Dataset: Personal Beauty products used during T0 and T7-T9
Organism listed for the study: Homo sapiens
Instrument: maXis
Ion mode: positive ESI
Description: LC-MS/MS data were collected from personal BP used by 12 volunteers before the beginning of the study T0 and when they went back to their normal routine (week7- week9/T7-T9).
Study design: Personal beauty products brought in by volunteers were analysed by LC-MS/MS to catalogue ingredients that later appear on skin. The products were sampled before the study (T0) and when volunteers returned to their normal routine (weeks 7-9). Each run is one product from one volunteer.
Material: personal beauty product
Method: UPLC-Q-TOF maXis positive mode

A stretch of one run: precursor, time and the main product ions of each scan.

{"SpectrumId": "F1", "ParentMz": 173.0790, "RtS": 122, "peak_mz": [173.0802, 150.0146, 125.9868, 155.1120, 84.9594, 97.0661, 150.9657, 132.0024], "i": [100, 44, 39, 38, 36, 36, 33, 26]}

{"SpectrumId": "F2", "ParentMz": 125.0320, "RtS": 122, "peak_mz": [106.9952, 95.0108, 113.0311, 84.9576], "i": [100, 94, 66, 61]}

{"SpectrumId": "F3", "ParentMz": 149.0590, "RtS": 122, "peak_mz": [132.0039, 88.0136, 104.0058, 116.9686, 149.0604, 124.9990, 130.0908], "i": [100, 81, 68, 67, 60, 21, 13]}

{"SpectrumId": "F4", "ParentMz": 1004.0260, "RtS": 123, "peak_mz": [943.9921, 944.9903, 84.9155, 154.0961, 922.0022, 249.8088, 177.0034, 831.1270, 560.9408, 768.8162, 521.0980, 912.9037, 531.0975, 816.7869, 870.8199, 944.1056], "i": [100, 33, 22, 21, 21, 18, 18, 17, 16, 15, 15, 14, 13, 10, 10, 5]}

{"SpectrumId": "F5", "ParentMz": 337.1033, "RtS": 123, "peak_mz": [337.1042, 151.0903, 161.0910, 328.7108, 331.2061, 107.9680, 306.8972, 259.0872, 205.9209, 303.9060, 295.9053, 248.9142, 272.9932], "i": [100, 17, 17, 17, 16, 14, 14, 13, 13, 13, 11, 9, 3]}

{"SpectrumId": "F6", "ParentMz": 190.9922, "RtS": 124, "peak_mz": [167.9743, 168.9768, 156.0295, 115.0735, 174.9464, 121.1025, 125.9878, 140.9873, 190.9924, 168.8192, 149.9613], "i": [100, 47, 40, 37, 36, 36, 35, 33, 31, 26, 24]}

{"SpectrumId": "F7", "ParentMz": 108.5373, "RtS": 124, "peak_mz": [98.5119, 97.5113, 86.0053, 99.5636, 98.5584], "i": [100, 87, 38, 12, 8]}

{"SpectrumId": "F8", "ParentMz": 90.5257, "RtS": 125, "peak_mz": [88.0237], "i": [100]}

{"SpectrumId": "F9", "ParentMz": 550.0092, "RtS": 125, "peak_mz": [527.0001, 531.5204, 538.4995, 276.1358, 548.3564, 115.9657, 453.9575, 281.1700, 445.0601, 225.1167, 259.0009, 456.8763, 133.9671, 245.2893, 433.9327, 470.7648, 225.0124, 337.0931, 116.0673, 223.1554, 350.9641, 521.0211, 257.0625, 523.4789, 447.2057, 531.1115], "i": [100, 69, 57, 55, 55, 52, 51, 45, 43, 39, 35, 30, 29, 29, 29, 27, 26, 25, 24, 21, 18, 18, 18, 11, 10, 9]}

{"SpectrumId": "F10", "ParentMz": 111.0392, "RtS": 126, "peak_mz": [96.0114, 97.0270, 88.0238, 99.0115, 81.9341, 87.0103, 99.9925], "i": [100, 100, 99, 81, 60, 36, 25]}

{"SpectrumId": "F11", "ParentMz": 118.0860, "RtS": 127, "peak_mz": [118.0859, 94.0560], "i": [100, 22]}

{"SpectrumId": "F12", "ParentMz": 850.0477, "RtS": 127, "peak_mz": [808.0021, 850.0480, 388.9713, 543.9427, 809.0072, 487.9301, 338.9608, 175.9893, 361.9874, 431.9554, 657.9635, 246.9203, 453.8853, 544.9447, 194.9510, 397.9461, 561.7228, 235.9796, 561.9584, 675.9735, 319.9290, 326.9435, 581.9402, 583.9705, 614.7563, 847.9523, 466.9508, 686.8400], "i": [100, 52, 43, 37, 33, 31, 28, 26, 24, 24, 23, 22, 21, 21, 20, 20, 18, 18, 18, 18, 17, 17, 16, 16, 16, 15, 13, 13]}
